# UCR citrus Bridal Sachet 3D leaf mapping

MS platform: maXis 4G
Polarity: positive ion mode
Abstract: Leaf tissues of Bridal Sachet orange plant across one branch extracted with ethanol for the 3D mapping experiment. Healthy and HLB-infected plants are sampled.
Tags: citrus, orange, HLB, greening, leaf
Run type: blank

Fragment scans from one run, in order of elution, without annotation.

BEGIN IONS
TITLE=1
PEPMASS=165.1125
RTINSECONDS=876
107.0567 17
108.0541 8
124.0832 15
125.0820 5
148.0852 35
165.1107 100
END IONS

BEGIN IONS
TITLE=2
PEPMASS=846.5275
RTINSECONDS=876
89.0571 6
155.0656 3
176.1026 3
226.9504 11
311.2929 4
347.1742 3
380.8251 3
479.2556 3
481.2449 3
508.2956 3
523.2540 3
567.3061 4
773.4233 7
825.5445 5
842.5719 20
843.5871 13
844.5871 5
846.5296 100
END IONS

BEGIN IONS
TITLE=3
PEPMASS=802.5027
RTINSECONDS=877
90.0573 3
199.1053 3
215.0939 3
226.9509 5
243.1207 4
331.1792 4
375.2055 3
391.1784 3
419.2410 3
431.9342 4
507.2815 3
551.2955 4
669.4006 4
760.0624 3
781.5214 5
798.5479 26
799.5501 11
802.4989 100
END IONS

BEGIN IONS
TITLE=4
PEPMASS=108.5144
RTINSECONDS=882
77.9953 7
86.9371 7
87.0000 99
87.0460 7
87.0838 8
87.9989 13
90.9414 7
95.0096 10
96.0058 100
98.0108 23
99.0098 9
99.9450 12
105.0099 15
106.0092 12
END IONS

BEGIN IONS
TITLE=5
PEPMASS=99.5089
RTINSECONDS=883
74.9272 6
86.9988 21
87.9997 30
89.0013 5
92.9475 4
96.0049 11
96.8755 5
97.0060 100
98.0049 17
END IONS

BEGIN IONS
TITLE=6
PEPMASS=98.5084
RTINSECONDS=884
86.0052 4
87.0007 100
89.9600 3
95.0276 3
96.0050 82
97.0066 27
END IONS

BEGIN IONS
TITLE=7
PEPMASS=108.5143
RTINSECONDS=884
77.9941 16
85.0101 5
86.0029 22
86.9708 4
87.0000 96
87.0891 4
87.9988 8
90.9445 5
94.0050 4
96.0050 100
97.0044 4
104.0130 6
105.0075 8
END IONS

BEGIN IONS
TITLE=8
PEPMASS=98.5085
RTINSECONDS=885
87.0003 100
87.0340 3
87.9987 6
90.9445 6
96.0061 91
96.0925 4
97.0073 20
END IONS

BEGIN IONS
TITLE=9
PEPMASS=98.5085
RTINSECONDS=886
77.9964 5
86.0039 8
86.9999 100
90.9439 11
96.0057 58
96.0999 3
97.0066 16
END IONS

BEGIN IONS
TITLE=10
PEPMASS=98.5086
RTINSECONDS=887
76.0216 4
87.0001 100
87.0933 5
87.9990 13
88.0177 6
90.9438 14
96.0057 70
97.0062 13
END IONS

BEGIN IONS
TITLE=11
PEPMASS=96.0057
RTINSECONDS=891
86.0036 18
86.9990 44
87.9967 20
88.9463 15
92.9507 18
93.0179 69
96.0054 100
END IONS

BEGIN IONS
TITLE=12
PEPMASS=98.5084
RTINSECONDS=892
77.9949 7
86.0009 4
87.0000 100
96.0055 81
97.0041 4
END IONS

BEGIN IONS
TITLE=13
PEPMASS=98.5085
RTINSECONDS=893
77.9921 4
86.9998 100
90.9444 4
95.0091 5
96.0055 87
END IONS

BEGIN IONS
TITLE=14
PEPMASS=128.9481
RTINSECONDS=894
90.9438 12
93.0161 21
125.9576 24
128.9489 100
END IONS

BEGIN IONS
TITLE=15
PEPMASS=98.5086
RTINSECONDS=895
87.0004 90
90.9444 6
95.0051 5
96.0055 100
97.0050 4
END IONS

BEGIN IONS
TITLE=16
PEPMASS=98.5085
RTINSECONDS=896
77.9944 5
82.9929 3
86.0018 5
86.9999 94
87.9991 8
90.9469 4
96.0061 100
END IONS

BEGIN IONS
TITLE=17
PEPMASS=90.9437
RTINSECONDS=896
86.9994 100
88.0012 29
88.0179 33
90.9434 46
END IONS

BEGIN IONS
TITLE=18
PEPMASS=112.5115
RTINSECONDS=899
77.9945 6
86.0031 8
87.0008 100
88.0014 11
90.9469 6
96.0051 23
97.0064 22
99.9443 4
105.0094 6
106.0111 17
107.0101 5
108.9603 3
END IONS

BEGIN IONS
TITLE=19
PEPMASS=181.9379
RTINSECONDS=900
89.9363 10
90.9400 8
104.9409 6
106.9393 6
108.9523 9
113.9624 13
114.9695 6
125.9577 8
130.9621 11
131.9734 12
136.9453 8
141.9570 33
153.9577 6
155.9707 12
157.9704 16
159.9687 100
168.0182 5
177.9742 7
END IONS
